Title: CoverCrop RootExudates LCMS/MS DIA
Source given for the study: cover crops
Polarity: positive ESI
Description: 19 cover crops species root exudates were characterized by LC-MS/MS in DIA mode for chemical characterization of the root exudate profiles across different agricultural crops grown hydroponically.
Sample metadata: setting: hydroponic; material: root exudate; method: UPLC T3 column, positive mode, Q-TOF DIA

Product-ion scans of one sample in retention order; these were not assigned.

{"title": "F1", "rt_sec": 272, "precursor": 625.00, "peak_mz": [112.113, 121.065, 123.081, 133.088, 149.024, 164.107, 181.084, 183.063, 207.065, 255.121, 273.168, 335.111, 421.111, 591.361, 613.341, 613.591, 614.345, 615.347], "RelativeIntensity": [7, 3, 4, 4, 5, 3, 4, 3, 3, 4, 14, 3, 4, 4, 100, 3, 27, 6]}

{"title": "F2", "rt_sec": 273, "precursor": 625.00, "peak_mz": [91.055, 112.113, 121.065, 123.042, 123.081, 133.087, 149.024, 164.108, 181.084, 183.064, 207.066, 255.121, 273.168, 293.138, 295.152, 335.112, 337.162, 339.177, 351.178, 381.189, 387.199, 399.200, 421.111, 449.310, 591.360, 613.341, 614.345, 615.346], "RelativeIntensity": [5, 12, 5, 4, 7, 4, 8, 5, 8, 6, 6, 6, 17, 5, 4, 4, 4, 4, 4, 4, 5, 4, 7, 6, 4, 100, 26, 6]}

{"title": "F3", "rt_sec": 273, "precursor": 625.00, "peak_mz": [84.960, 91.055, 112.112, 121.065, 123.042, 123.081, 149.023, 164.107, 181.084, 183.064, 201.047, 207.065, 255.121, 273.167, 279.096, 293.137, 295.151, 327.179, 337.163, 339.178, 351.180, 381.187, 387.200, 399.199, 421.111, 449.310, 613.340, 614.344], "RelativeIntensity": [7, 9, 23, 10, 10, 14, 18, 9, 15, 12, 7, 10, 12, 24, 7, 10, 10, 8, 10, 8, 8, 8, 10, 9, 16, 14, 100, 28]}

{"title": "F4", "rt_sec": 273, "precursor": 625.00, "peak_mz": [84.960, 91.055, 112.112, 121.065, 123.042, 123.081, 149.024, 164.107, 181.084, 183.063, 201.047, 207.065, 255.120, 273.167, 279.095, 293.136, 295.152, 323.147, 327.178, 337.163, 339.177, 351.178, 387.200, 399.200, 421.111, 449.309, 613.340, 614.343], "RelativeIntensity": [17, 20, 51, 22, 23, 32, 47, 17, 32, 27, 16, 26, 26, 43, 16, 20, 23, 16, 16, 23, 18, 17, 24, 20, 46, 33, 100, 26]}

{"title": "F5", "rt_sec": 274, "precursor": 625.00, "peak_mz": [91.054, 112.112, 114.092, 121.065, 123.042, 123.081, 149.024, 164.108, 181.084, 183.063, 193.084, 201.047, 207.066, 255.121, 273.167, 293.137, 295.152, 296.149, 323.148, 337.163, 337.210, 339.178, 351.176, 387.199, 399.200, 421.111, 449.310, 613.341], "RelativeIntensity": [32, 87, 29, 32, 32, 51, 85, 33, 57, 45, 28, 30, 50, 45, 72, 32, 37, 26, 29, 40, 32, 27, 32, 35, 30, 100, 64, 60]}

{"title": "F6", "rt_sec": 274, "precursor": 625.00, "peak_mz": [91.055, 112.113, 114.092, 121.064, 123.042, 123.081, 149.024, 164.107, 181.084, 183.063, 193.084, 201.047, 207.066, 255.121, 273.168, 293.137, 295.152, 296.149, 323.147, 337.162, 337.210, 339.178, 351.179, 381.189, 387.200, 399.199, 421.111, 449.309], "RelativeIntensity": [28, 70, 24, 23, 29, 44, 89, 24, 43, 35, 26, 22, 48, 37, 73, 23, 28, 30, 22, 36, 27, 21, 25, 24, 30, 26, 100, 69]}

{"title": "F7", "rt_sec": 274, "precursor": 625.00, "peak_mz": [91.055, 112.112, 114.092, 121.029, 121.065, 123.043, 123.081, 149.024, 164.107, 181.084, 183.064, 193.084, 207.066, 228.066, 249.146, 255.121, 273.168, 293.137, 295.152, 296.148, 337.162, 337.210, 351.178, 387.200, 399.199, 421.111, 449.310, 450.312], "RelativeIntensity": [21, 59, 19, 19, 20, 24, 37, 85, 22, 36, 29, 22, 46, 19, 19, 30, 65, 19, 20, 33, 29, 19, 23, 26, 21, 100, 85, 21]}

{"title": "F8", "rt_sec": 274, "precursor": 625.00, "peak_mz": [91.055, 112.112, 121.065, 123.042, 123.081, 149.024, 164.108, 181.084, 183.064, 193.085, 207.065, 228.066, 249.146, 255.120, 261.135, 273.167, 279.097, 293.136, 296.148, 323.148, 337.162, 351.179, 363.069, 387.199, 399.200, 421.111, 449.310, 450.311], "RelativeIntensity": [21, 53, 19, 21, 37, 84, 22, 37, 30, 25, 42, 21, 19, 31, 23, 65, 18, 19, 39, 18, 33, 21, 18, 23, 18, 92, 100, 22]}

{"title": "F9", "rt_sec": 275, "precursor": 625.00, "peak_mz": [91.055, 112.112, 121.065, 123.042, 123.081, 149.024, 164.107, 181.084, 183.063, 193.084, 207.066, 228.066, 249.146, 255.122, 261.133, 273.167, 293.137, 296.147, 323.147, 337.162, 351.177, 387.199, 399.200, 421.111, 449.309, 450.311, 465.268, 621.383], "RelativeIntensity": [21, 57, 20, 23, 40, 75, 21, 39, 31, 23, 37, 32, 19, 32, 26, 59, 17, 49, 18, 35, 23, 27, 18, 80, 100, 24, 18, 21]}

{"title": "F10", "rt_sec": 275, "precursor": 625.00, "peak_mz": [91.055, 112.112, 121.065, 123.042, 123.081, 149.024, 164.108, 181.084, 183.063, 193.084, 207.066, 228.066, 249.147, 255.122, 261.133, 273.168, 296.148, 313.164, 337.162, 341.193, 351.178, 387.201, 409.152, 421.112, 449.310, 450.312, 465.268, 621.384], "RelativeIntensity": [29, 75, 24, 30, 55, 71, 26, 52, 41, 29, 40, 49, 25, 45, 37, 54, 73, 23, 42, 25, 29, 35, 25, 79, 100, 26, 26, 31]}

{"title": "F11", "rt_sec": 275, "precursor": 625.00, "peak_mz": [91.054, 112.112, 121.065, 123.042, 123.081, 149.024, 164.108, 181.084, 183.063, 193.084, 207.066, 228.066, 249.147, 255.121, 261.134, 273.168, 296.147, 313.163, 323.147, 337.162, 341.191, 351.178, 387.199, 409.149, 421.111, 449.309, 465.268, 621.383], "RelativeIntensity": [37, 100, 34, 37, 67, 81, 33, 71, 59, 36, 44, 73, 32, 64, 50, 47, 95, 34, 29, 59, 40, 39, 49, 30, 92, 77, 40, 38]}

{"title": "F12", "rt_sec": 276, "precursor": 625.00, "peak_mz": [91.055, 112.112, 121.065, 123.042, 123.081, 149.024, 164.107, 181.084, 183.063, 186.092, 193.084, 207.066, 214.087, 228.066, 249.146, 255.120, 261.133, 296.148, 313.162, 337.162, 341.193, 351.179, 387.200, 409.151, 421.111, 449.310, 465.267, 621.385], "RelativeIntensity": [39, 100, 36, 45, 63, 84, 36, 76, 62, 41, 41, 42, 31, 66, 36, 63, 54, 84, 34, 63, 39, 38, 51, 34, 94, 44, 48, 36]}
